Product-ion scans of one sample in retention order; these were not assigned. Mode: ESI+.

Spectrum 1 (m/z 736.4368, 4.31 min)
89.0617   411, 133.0868   457, 155.1047   360, 166.0889   442, 177.1086   726, 221.1393   615, 232.1288   553, 309.1949   345, 450.2390   376, 696.9641   305, 733.9368   1000, 734.4341   767

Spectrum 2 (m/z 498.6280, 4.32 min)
73.0278   200, 80.0540   73, 87.0425   76, 89.0594   666, 90.0626   96, 102.0686   135, 117.0900   87, 124.0807   274, 133.0646   62, 133.0859   1000, 144.0766   390, 146.0944   144, 166.0898   235, 177.1109   346, 188.1002   154, 190.1191   62, 210.1171   90, 221.1375   136, 265.1608   77, 331.1720   60, 393.2154   97, 437.2451   57, 462.2773   62, 463.2628   58, 481.2624   94, 482.2714   69, 496.5990   311, 496.9310   267

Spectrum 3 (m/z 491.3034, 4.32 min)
73.0283   176, 80.0544   142, 87.0440   61, 89.0592   860, 98.0680   41, 102.0676   620, 111.0729   72, 124.0797   344, 131.0724   65, 133.0854   1000, 134.0873   194, 144.0761   188, 146.0934   160, 155.0967   105, 166.0895   141, 175.0955   47, 177.1118   468, 188.1035   149, 206.0826   47, 221.1380   52, 232.1237   51, 309.1974   36, 369.0880   35

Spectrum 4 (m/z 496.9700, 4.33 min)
73.0269   45, 80.0534   43, 87.0430   87, 89.0602   755, 102.0675   216, 115.0762   44, 117.0904   80, 124.0804   324, 131.0598   47, 133.0854   1000, 134.0887   66, 144.0757   303, 146.0939   215, 155.1006   53, 156.0775   56, 165.1415   52, 166.0896   280, 177.1125   462, 184.0704   48, 188.1027   107, 197.0767   44, 221.1376   97, 305.1551   96, 309.1867   68, 349.1853   67, 376.1935   46, 393.2138   52, 463.2459   54

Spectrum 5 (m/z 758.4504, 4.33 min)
89.0580   389, 133.0876   1000, 166.0912   356, 177.1137   520, 188.1033   242, 254.1478   272, 303.1703   258, 747.4346   617, 755.9455   765, 756.4456   352

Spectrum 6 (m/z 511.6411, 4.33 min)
70.0652   94, 73.0657   75, 89.0595   599, 102.0672   159, 111.0422   73, 131.0699   149, 133.0841   1000, 144.0751   270, 146.0927   234, 155.0971   174, 166.0890   331, 175.0856   134, 177.1124   375, 188.1032   412, 210.1147   444, 221.1369   187, 232.1289   210, 249.1109   81, 265.1610   116, 331.1634   90, 453.2153   84, 463.0563   78, 473.1757   86, 509.2357   111

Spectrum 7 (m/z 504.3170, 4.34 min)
73.0266   120, 80.0527   176, 87.0451   53, 89.0595   970, 90.0617   54, 102.0656   276, 111.0748   104, 117.0887   63, 124.0803   226, 131.0603   60, 133.0862   1000, 139.0502   66, 144.0760   271, 146.0927   86, 155.0993   86, 166.0899   297, 175.0979   73, 177.1116   528, 188.1040   183, 196.1366   62, 199.0909   90, 210.1164   170, 221.1389   167, 375.1915   52, 397.2089   56, 463.2594   98, 479.2467   54, 481.2593   58

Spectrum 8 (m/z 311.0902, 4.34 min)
65.0380   50, 80.0491   53, 92.0493   630, 93.0545   42, 99.0561   21, 108.0440   753, 109.0461   25, 110.0580   20, 124.0494   33, 125.0581   44, 127.0493   74, 139.0371   24, 141.0529   157, 154.0599   166, 155.0685   61, 156.0112   276, 156.0760   1000, 157.0790   34, 173.0578   133, 218.0211   67, 230.0795   43, 245.1025   63

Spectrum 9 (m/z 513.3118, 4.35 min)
67.0158   50, 73.0277   73, 80.0533   68, 87.0436   127, 89.0590   633, 102.0675   341, 117.0916   93, 124.0813   152, 133.0856   1000, 134.0900   67, 144.0766   497, 146.0923   145, 155.0976   147, 166.0886   583, 168.1069   103, 177.1107   729, 188.1006   278, 199.1247   71, 210.1151   73, 221.1368   222, 232.1283   75, 266.1701   50, 349.1810   117, 393.2047   67, 437.2393   126, 481.2773   58, 511.2763   358, 511.6086   180

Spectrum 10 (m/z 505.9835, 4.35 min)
73.0289   155, 74.0301   43, 80.0555   289, 87.0425   45, 89.0595   947, 101.0594   39, 102.0671   420, 111.0729   44, 113.0583   45, 115.0745   60, 117.0896   63, 124.0787   384, 131.0649   98, 133.0852   1000, 134.0927   101, 137.0641   87, 144.0767   194, 146.0929   244, 155.0984   227, 166.0894   169, 177.1122   566, 178.1145   68, 188.1016   73, 210.1201   51, 219.1186   44, 221.1381   118, 232.1243   41, 265.1677   50

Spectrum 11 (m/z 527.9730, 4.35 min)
89.0600   240, 133.0854   856, 144.0754   856, 155.0694   102, 166.0881   330, 177.1117   663, 188.1013   443, 199.0959   128, 210.1176   283, 221.1370   282, 235.7933   133, 254.1429   166, 375.1978   141, 405.2160   102, 477.3065   99, 481.2616   104, 525.9505   1000, 526.2812   879

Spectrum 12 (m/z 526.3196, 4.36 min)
73.0651   88, 87.0432   90, 89.0596   560, 102.0684   148, 111.0424   77, 117.0930   172, 124.0798   342, 133.0852   1000, 144.0770   775, 146.0932   135, 155.0975   144, 166.0888   354, 175.0943   87, 177.1117   661, 178.1159   198, 188.1012   417, 199.1137   74, 210.1158   151, 221.1363   203, 232.1299   154, 295.1527   102, 507.2726   75, 523.2230   80

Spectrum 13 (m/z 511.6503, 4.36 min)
58.0412   43, 73.0296   56, 80.0541   142, 87.0422   58, 89.0599   579, 90.0606   64, 102.0670   428, 124.0805   312, 133.0853   1000, 144.0767   243, 145.0876   48, 146.0972   137, 166.0910   179, 177.1111   308, 178.1142   88, 188.1019   260, 199.1231   93, 210.1171   125, 221.1383   109, 232.1293   146, 263.1216   48, 265.1623   50, 305.1562   87, 349.1734   63, 393.2154   133, 437.2400   98, 481.2588   75, 509.1931   53

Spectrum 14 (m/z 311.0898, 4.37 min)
65.0373   34, 80.0496   47, 82.0273   27, 92.0488   428, 93.0545   61, 99.0562   29, 108.0438   630, 109.0474   64, 124.0516   41, 125.0552   38, 126.0662   42, 127.0493   28, 139.0075   23, 141.0534   94, 154.0621   176, 155.0677   71, 156.0109   315, 156.0766   1000, 157.0151   33, 157.0776   67, 172.0545   20, 173.0585   132, 218.0246   22, 230.0778   25, 245.1006   41

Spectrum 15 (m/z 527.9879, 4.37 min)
73.0285   90, 80.0525   61, 87.0435   57, 89.0596   561, 102.0676   210, 111.0696   57, 124.0796   239, 133.0848   1000, 134.0875   136, 144.0761   480, 146.0916   164, 166.0896   307, 175.0958   52, 177.1128   459, 188.1032   185, 199.1213   75, 210.1172   171, 221.1371   136, 232.1267   108, 265.1666   86, 287.1429   62, 349.1808   100, 393.2058   65, 437.2480   80, 511.6028   52, 525.2892   61, 525.9478   190, 526.2862   242

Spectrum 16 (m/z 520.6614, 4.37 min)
73.0279   81, 73.0625   33, 80.0548   173, 87.0438   60, 89.0594   676, 90.0627   33, 102.0675   170, 111.0742   66, 122.0619   32, 124.0803   309, 131.0698   41, 132.0715   29, 133.0853   1000, 134.0896   55, 144.0756   183, 146.0928   145, 155.0975   202, 166.0888   112, 167.0938   40, 174.0726   43, 175.0995   34, 177.1121   370, 178.1168   70, 188.1033   114, 221.1370   66, 232.1289   69, 265.1630   37, 267.1278   29

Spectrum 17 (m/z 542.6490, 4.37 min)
73.0274   87, 87.0448   71, 89.0599   762, 102.0669   183, 122.0633   81, 124.0812   258, 133.0855   1000, 144.0761   525, 146.0924   221, 166.0896   513, 167.0951   95, 168.1084   83, 177.1114   833, 188.1023   532, 190.1202   92, 199.1249   158, 210.1173   145, 221.1395   327, 221.7845   77, 232.1334   84, 254.1450   86, 276.1511   79, 419.2379   68, 437.2444   78, 507.2878   72, 525.2922   89, 540.6259   582, 540.9608   553

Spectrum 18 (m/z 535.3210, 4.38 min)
80.0542   213, 87.0435   92, 89.0597   632, 102.0670   179, 124.0805   219, 133.0856   1000, 144.0763   442, 145.0784   61, 146.0941   101, 155.0989   254, 166.0893   210, 168.1068   36, 175.0979   46, 177.1115   439, 188.1015   156, 199.0948   39, 210.1136   59, 219.1173   49, 221.1387   133, 232.1302   97, 254.1415   51, 265.1669   52, 463.2471   48, 493.2607   32, 513.2883   34

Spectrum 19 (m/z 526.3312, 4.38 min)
80.0520   59, 87.0422   64, 89.0598   645, 102.0680   236, 124.0790   149, 131.0704   54, 133.0847   1000, 144.0763   581, 146.0911   118, 166.0887   136, 177.1126   414, 188.1026   196, 193.1114   80, 210.1142   55, 221.1375   247, 232.1266   71, 393.2050   65, 438.2333   60, 479.2444   90, 481.2710   94, 482.2657   59, 508.8204   48, 524.2800   55

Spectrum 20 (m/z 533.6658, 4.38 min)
73.0282   67, 80.0544   133, 87.0438   67, 89.0385   38, 89.0600   545, 102.0674   284, 111.0738   49, 117.0924   51, 124.0802   394, 131.0706   46, 133.0857   1000, 134.0880   46, 144.0769   241, 146.0941   182, 155.0978   153, 166.0893   225, 168.1102   42, 175.0990   79, 177.1118   539, 188.1027   101, 199.1241   45, 210.1149   54, 221.1373   156, 232.1290   80, 254.1421   41, 265.1624   37, 411.2527   30, 530.2985   39

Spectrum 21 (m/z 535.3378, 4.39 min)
73.0284   159, 80.0548   193, 87.0439   143, 89.0594   569, 102.0675   354, 117.0898   55, 124.0802   573, 133.0856   1000, 134.0898   76, 144.0759   298, 146.0942   115, 155.0989   208, 161.0581   50, 166.0888   194, 168.1043   70, 175.0922   59, 177.1111   491, 188.1017   103, 199.1253   59, 203.1274   43, 210.1136   43, 221.1412   134, 243.1125   72, 349.1823   53, 409.1973   46, 411.2491   47, 518.2551   52, 519.2574   37

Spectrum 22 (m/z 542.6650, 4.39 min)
73.0291   104, 80.0525   140, 87.0435   162, 89.0598   766, 90.0630   83, 102.0662   207, 122.0636   84, 124.0791   234, 131.0700   53, 133.0854   1000, 137.0537   53, 144.0761   559, 146.0949   240, 155.0981   106, 166.0893   435, 175.0982   76, 177.1111   511, 188.1015   174, 210.1150   164, 221.1357   306, 243.1512   55, 265.1555   62, 375.2000   53, 393.2047   112, 437.2392   83, 525.2859   53, 540.6323   135, 540.9630   123

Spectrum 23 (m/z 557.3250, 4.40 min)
73.0273   44, 80.0535   67, 87.0436   66, 89.0597   477, 102.0669   180, 124.0814   265, 132.0737   44, 133.0861   1000, 134.0874   73, 144.0766   481, 146.0933   108, 155.0984   154, 166.0888   377, 168.1034   55, 175.0943   93, 177.1116   509, 188.1018   194, 199.1223   50, 210.1145   84, 221.1376   173, 232.1298   97, 254.1360   47, 265.1638   74, 309.1895   64, 393.2072   52, 437.2361   57, 555.3033   204, 555.6332   190

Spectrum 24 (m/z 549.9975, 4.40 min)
73.0290   58, 80.0539   47, 87.0428   36, 89.0596   471, 102.0672   214, 111.0699   29, 117.0922   38, 124.0803   244, 131.0715   29, 133.0852   1000, 134.0903   35, 144.0764   299, 146.0927   112, 155.0978   171, 166.0908   153, 168.1069   43, 175.0969   48, 177.1121   391, 178.1132   25, 188.1041   155, 199.1299   28, 210.1148   103, 221.1354   90, 232.1300   74, 254.1412   55, 265.1686   33, 309.1858   30, 393.2146   32

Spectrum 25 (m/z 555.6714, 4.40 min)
80.0532   56, 87.0441   55, 89.0593   692, 90.0613   56, 102.0679   73, 111.0737   44, 124.0803   255, 133.0852   1000, 134.0885   73, 144.0773   450, 146.0916   163, 155.0988   127, 166.0888   383, 168.1021   59, 177.1121   379, 188.1022   254, 190.1199   48, 210.1164   215, 221.1376   282, 232.1269   70, 265.1635   68, 375.2015   47, 437.2326   102, 507.2892   48, 525.2872   50, 552.2362   51, 552.3073   48

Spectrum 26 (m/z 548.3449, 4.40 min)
73.0278   51, 80.0542   98, 87.0434   102, 89.0598   530, 90.0611   36, 102.0667   351, 111.0713   39, 115.0743   36, 124.0803   360, 131.0696   67, 133.0851   1000, 134.0876   93, 144.0757   160, 146.0929   133, 155.0995   136, 166.0874   86, 168.1051   29, 175.0938   48, 177.1112   521, 178.1158   46, 188.1016   57, 199.0962   45, 199.1250   40, 210.1196   40, 221.1372   117, 222.1423   35, 232.1274   55, 254.1432   51

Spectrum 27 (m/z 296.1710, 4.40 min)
96.0792   178, 110.0599   193, 117.9964   74, 120.0784   75, 121.0887   69, 124.0745   1000, 125.0828   488, 126.0892   128, 135.0322   61, 136.0746   71, 139.0109   58, 164.0699   245, 180.1018   110, 211.1319   95, 212.1264   61, 237.1095   61, 269.1206   64, 271.1381   71, 283.1373   102, 284.1498   92, 285.1579   596, 286.1659   59

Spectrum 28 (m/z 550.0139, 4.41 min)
73.0288   91, 73.0626   38, 80.0548   161, 87.0429   75, 89.0594   745, 102.0675   412, 111.0718   50, 124.0792   360, 131.0679   48, 133.0855   1000, 134.0889   69, 144.0774   167, 146.0923   76, 155.0983   163, 166.0906   173, 168.1051   47, 177.1105   513, 178.1161   54, 179.1210   46, 188.1021   46, 199.1228   90, 210.1146   81, 221.1389   140, 223.1503   38, 232.1292   38, 265.1605   30, 309.1936   59, 547.2696   37

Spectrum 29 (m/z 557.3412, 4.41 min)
73.0292   122, 80.0539   101, 87.0435   125, 89.0592   751, 102.0670   338, 124.0801   274, 131.0687   106, 133.0857   1000, 144.0770   478, 146.0944   115, 155.0990   173, 166.0896   475, 177.1119   726, 177.1850   53, 188.1035   243, 199.1236   116, 210.1211   79, 221.1381   192, 232.1295   135, 239.1467   63, 265.1614   133, 283.1715   69, 375.2017   59, 393.2087   91, 433.2329   51, 437.2360   77, 555.2976   321, 555.6342   92

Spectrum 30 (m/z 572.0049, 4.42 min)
73.0288   67, 80.0538   141, 87.0438   118, 89.0593   538, 102.0667   112, 117.0932   57, 124.0804   203, 133.0857   1000, 144.0766   633, 146.0925   198, 155.0984   168, 166.0896   361, 177.1116   440, 178.1166   74, 188.1018   258, 190.1208   102, 199.1256   69, 210.1151   135, 221.1370   185, 232.1279   171, 243.1481   66, 265.1678   77, 309.1910   65, 393.2038   66, 459.1964   52, 479.2421   47, 569.3188   70, 569.9703   155

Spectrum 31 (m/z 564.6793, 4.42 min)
80.0544   83, 87.0439   80, 89.0595   547, 90.0655   31, 102.0674   162, 111.0713   30, 113.0611   31, 117.0909   62, 124.0802   338, 131.0687   84, 133.0854   1000, 134.0891   87, 144.0762   149, 146.0924   172, 155.0986   226, 166.0892   242, 168.1061   32, 175.0963   38, 177.1110   458, 178.1148   31, 188.1016   131, 199.0940   25, 199.1250   125, 210.1156   133, 221.1379   169, 232.1291   58, 243.1516   45, 265.1607   28

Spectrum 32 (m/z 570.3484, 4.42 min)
73.0277   61, 80.0536   112, 87.0437   116, 89.0590   466, 102.0668   236, 111.0739   35, 117.0910   57, 124.0801   208, 131.0710   50, 133.0857   1000, 134.0889   67, 144.0759   328, 146.0923   115, 155.1011   179, 166.0889   451, 177.1117   479, 178.1148   63, 188.1029   244, 190.1172   34, 199.1204   34, 210.1176   274, 221.1375   227, 232.1290   54, 254.1458   66, 309.1862   43, 353.2104   53, 393.2050   76, 437.2377   60

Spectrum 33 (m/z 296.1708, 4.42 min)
79.0540   55, 81.0594   42, 83.0854   34, 96.0806   92, 97.0836   33, 106.0629   66, 110.0603   195, 124.0752   1000, 125.0821   512, 126.0899   147, 132.0835   40, 136.0747   156, 164.0691   302, 179.0927   33, 180.1067   71, 211.1209   89, 225.1387   111, 237.1140   37, 268.1344   34, 269.1283   62, 270.1352   43, 271.1432   44, 282.1424   46, 283.1416   121, 284.1475   42, 285.1589   316, 286.1573   43, 287.1642   47

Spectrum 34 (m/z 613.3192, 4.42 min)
190.0858   65, 202.0829   81, 281.1613   24, 313.1529   126, 314.1525   23, 321.1529   108, 323.1312   25, 323.1809   26, 325.1528   202, 326.1566   33, 327.1727   26, 343.1625   50, 344.1617   44, 365.1459   1000, 366.1504   311, 367.1586   76, 399.1281   23, 446.2336   37, 466.2323   25, 489.2218   61, 490.2296   411, 491.2318   171, 492.2371   63, 493.2502   23, 506.1948   23, 513.9060   22, 569.3241   28, 591.3144   26

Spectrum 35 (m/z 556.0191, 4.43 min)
80.0560   92, 86.0946   61, 87.0435   114, 89.0594   514, 90.0620   52, 102.0686   228, 124.0812   211, 133.0844   1000, 134.0872   127, 144.0765   478, 146.0923   80, 155.1008   117, 166.0902   302, 167.0930   86, 168.1060   63, 177.1119   425, 178.1110   71, 179.1154   97, 188.1023   291, 199.0930   103, 210.1150   130, 221.1375   200, 232.1253   127, 265.1635   63, 296.1030   59, 309.1972   56, 349.1831   67, 553.2131   50

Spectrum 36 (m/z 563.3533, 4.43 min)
73.0282   42, 73.0646   32, 80.0526   107, 87.0423   53, 89.0596   626, 102.0667   312, 111.0736   104, 117.0933   35, 124.0804   293, 131.0686   80, 133.0854   1000, 137.0636   37, 144.0774   169, 146.0932   239, 155.0977   181, 166.0907   163, 175.0969   64, 177.1113   419, 178.1143   46, 188.1022   159, 199.1245   49, 210.1161   54, 221.1388   164, 222.1420   38, 232.1295   67, 243.1192   30, 254.1378   39, 561.2418   35

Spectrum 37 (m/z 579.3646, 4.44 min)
73.0288   42, 80.0530   50, 87.0440   55, 89.0592   453, 90.0631   44, 102.0668   319, 111.0717   33, 124.0808   250, 131.0678   43, 133.0854   1000, 134.0878   55, 144.0762   147, 146.0927   151, 155.0986   255, 166.0890   152, 168.1053   60, 175.0923   88, 177.1122   507, 178.1139   45, 188.1030   128, 190.1218   32, 199.1241   92, 210.1159   77, 221.1365   202, 232.1277   56, 254.1371   32, 265.1664   70, 309.1938   49

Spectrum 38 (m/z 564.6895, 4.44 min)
73.0276   35, 80.0544   218, 87.0445   56, 89.0597   341, 102.0671   358, 111.0732   107, 117.0921   37, 124.0793   222, 133.0554   29, 133.0852   1000, 134.0889   71, 135.0931   33, 144.0771   117, 146.0944   94, 155.0989   335, 166.0904   86, 168.1043   103, 175.0986   63, 177.1112   375, 188.1006   70, 199.1241   71, 210.1154   46, 221.1390   116, 232.1287   36, 243.1496   48, 265.1609   40, 309.1937   44, 474.8937   31

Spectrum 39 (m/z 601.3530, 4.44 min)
89.0596   749, 102.0677   277, 117.0907   80, 124.0801   436, 133.0852   957, 144.0763   734, 146.0939   187, 155.0985   108, 166.0892   842, 168.1067   137, 175.0978   224, 177.1118   1000, 178.1160   100, 188.1030   454, 190.1195   106, 199.1236   164, 210.1145   385, 221.1127   86, 221.1346   113, 232.1294   181, 235.7949   72, 254.1455   144, 276.1500   73, 309.1913   127, 349.1813   79, 595.3231   73, 599.3218   331, 599.6573   355

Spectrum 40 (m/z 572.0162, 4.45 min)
73.0291   57, 89.0599   383, 102.0664   89, 111.0719   72, 117.0900   54, 124.0794   190, 131.0682   56, 133.0857   1000, 134.0873   89, 142.9373   74, 144.0774   327, 146.0929   84, 155.0971   101, 166.0902   458, 168.1052   117, 175.0948   134, 177.1115   515, 178.1140   125, 188.1027   211, 210.1156   199, 221.1352   327, 232.1302   97, 265.1684   70, 309.1830   76, 394.2138   67, 569.3228   77, 569.9761   74, 570.3009   82

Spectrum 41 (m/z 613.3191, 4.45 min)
89.0586   194, 90.0619   47, 124.0820   47, 133.0855   223, 134.0894   52, 144.0732   161, 166.0909   249, 177.1106   188, 188.1024   157, 190.0810   57, 202.0823   93, 210.1172   48, 279.1475   76, 288.1474   49, 313.1514   87, 321.1543   101, 322.1627   44, 325.1524   112, 344.1660   63, 365.1468   1000, 366.1516   378, 381.0338   41, 419.2309   55, 427.2383   47, 490.2321   238, 491.2333   67, 506.1942   60, 569.2990   48

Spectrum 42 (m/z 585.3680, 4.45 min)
73.0295   68, 73.0638   78, 80.0540   118, 87.0448   117, 89.0591   660, 102.0655   137, 117.0908   141, 124.0806   193, 133.0856   1000, 134.0858   63, 144.0762   684, 146.0923   100, 155.0981   133, 166.0912   337, 168.1049   111, 177.1134   591, 188.1019   210, 199.1272   97, 210.1149   120, 221.1382   151, 232.1272   114, 265.1624   85, 343.1675   294, 393.2073   90, 437.2319   64, 438.1928   62, 466.2425   76, 569.3105   90

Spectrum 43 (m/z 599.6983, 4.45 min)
80.0545   95, 87.0428   80, 89.0600   570, 102.0673   248, 117.0906   77, 122.0622   46, 124.0799   217, 133.0851   1000, 134.0903   53, 144.0755   477, 146.0933   159, 155.0996   123, 166.0894   429, 168.1078   71, 177.1121   769, 188.1026   390, 199.1265   118, 210.1162   271, 221.1390   209, 232.1305   185, 254.1427   115, 265.1645   92, 276.1538   47, 287.1657   43, 309.1878   43, 393.2057   51, 596.3531   294, 597.3537   89

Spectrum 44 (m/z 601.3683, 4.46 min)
73.0286   100, 87.0440   93, 89.0591   475, 102.0668   168, 117.0890   55, 122.0630   43, 124.0792   356, 133.0851   1000, 134.0881   56, 144.0764   534, 146.0940   103, 155.0990   112, 166.0896   432, 168.1074   119, 175.0944   80, 177.1125   584, 188.1029   185, 199.1258   62, 210.1160   210, 221.1370   154, 232.1291   94, 265.1629   68, 305.1570   49, 309.1907   49, 393.2096   62, 437.2400   49, 599.3231   107, 599.6584   80

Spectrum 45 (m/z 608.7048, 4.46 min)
73.0281   58, 80.0546   76, 87.0436   88, 89.0596   396, 102.0671   194, 111.0717   48, 117.0888   40, 124.0796   254, 131.0693   40, 133.0853   1000, 134.0894   93, 144.0759   259, 146.0936   51, 155.0977   206, 156.1001   32, 166.0889   129, 168.1048   70, 177.1108   476, 178.1144   54, 188.1026   145, 199.1229   121, 210.1137   147, 219.1219   32, 221.1372   121, 232.1304   58, 243.1485   33, 254.1400   64, 309.1894   47

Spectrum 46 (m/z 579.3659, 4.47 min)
73.0290   67, 80.0546   225, 87.0418   78, 89.0592   787, 90.0621   52, 102.0670   614, 113.0591   76, 124.0798   780, 131.0698   92, 133.0847   1000, 134.0888   145, 144.0763   150, 146.0925   230, 155.0972   217, 166.0880   191, 168.1051   80, 175.0951   53, 177.1111   522, 178.1134   99, 188.0987   54, 199.1231   231, 210.1156   52, 221.1354   105, 235.7911   55, 254.1408   99, 265.1649   71, 415.2590   53, 452.2136   48

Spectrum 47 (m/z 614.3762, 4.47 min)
73.0278   59, 80.0540   98, 87.0443   76, 89.0593   579, 102.0674   221, 117.0927   64, 124.0800   222, 133.0847   1000, 134.0891   115, 144.0772   372, 146.0922   105, 155.0973   110, 166.0885   433, 175.0959   95, 177.1113   720, 188.1027   366, 201.1104   67, 210.1166   253, 221.1400   240, 232.1277   205, 243.1542   57, 254.1415   109, 265.1641   81, 365.1458   94, 393.2079   53, 437.2361   60, 481.2630   68, 569.3060   67

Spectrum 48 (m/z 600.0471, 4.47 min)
80.0544   109, 87.0448   68, 89.0596   555, 102.0670   217, 117.0904   78, 124.0798   424, 133.0848   1000, 144.0760   600, 146.0948   136, 155.0986   131, 166.0898   521, 168.1064   100, 177.1102   572, 179.1020   56, 188.1023   251, 199.1241   110, 210.1165   153, 221.1370   131, 232.1265   111, 243.1574   54, 265.1649   88, 305.1527   60, 309.1873   62, 349.1819   62, 393.2093   79, 394.2113   63, 569.3253   60, 596.3700   52

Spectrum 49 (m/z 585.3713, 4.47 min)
73.0272   68, 80.0530   112, 87.0445   55, 89.0596   372, 102.0676   209, 124.0790   171, 133.0845   1000, 143.0760   70, 144.0757   533, 166.0879   371, 168.1063   57, 177.1108   318, 188.1016   126, 210.1129   81, 221.1403   151, 225.1097   64, 232.1344   56, 254.1386   113, 317.1506   65, 331.0370   54, 341.9733   55, 343.1591   134, 349.1806   54, 383.2011   85, 391.1966   56, 558.0145   78

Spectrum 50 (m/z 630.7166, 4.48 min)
80.0532   74, 87.0434   91, 89.0592   445, 102.0659   165, 124.0791   159, 131.0682   96, 133.0840   1000, 144.0744   291, 146.0917   149, 155.0971   177, 161.1138   43, 166.0877   557, 168.1042   70, 175.0942   59, 177.1102   506, 178.1155   44, 188.1003   327, 199.1235   101, 210.1146   177, 212.1289   39, 221.1369   208, 232.1256   135, 254.1367   86, 265.1665   47, 276.1555   50, 309.1851   46, 628.6700   60, 629.0049   87

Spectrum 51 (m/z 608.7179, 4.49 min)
73.0276   89, 87.0441   48, 89.0581   476, 102.0654   211, 117.0887   55, 124.0780   294, 133.0835   1000, 134.0862   110, 144.0745   165, 146.0908   200, 155.0955   189, 166.0889   110, 168.1043   56, 175.0939   75, 177.1102   476, 178.1137   41, 188.0987   116, 190.1181   45, 199.1220   144, 210.1134   122, 221.1351   180, 232.1264   56, 265.1645   80, 276.1516   47, 283.1711   50, 365.1412   44, 591.3519   44, 605.3033   43

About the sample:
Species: Homo sapiens
Acquired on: maXis
Clinical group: inflammatory bowel disease
Material: feces
Study: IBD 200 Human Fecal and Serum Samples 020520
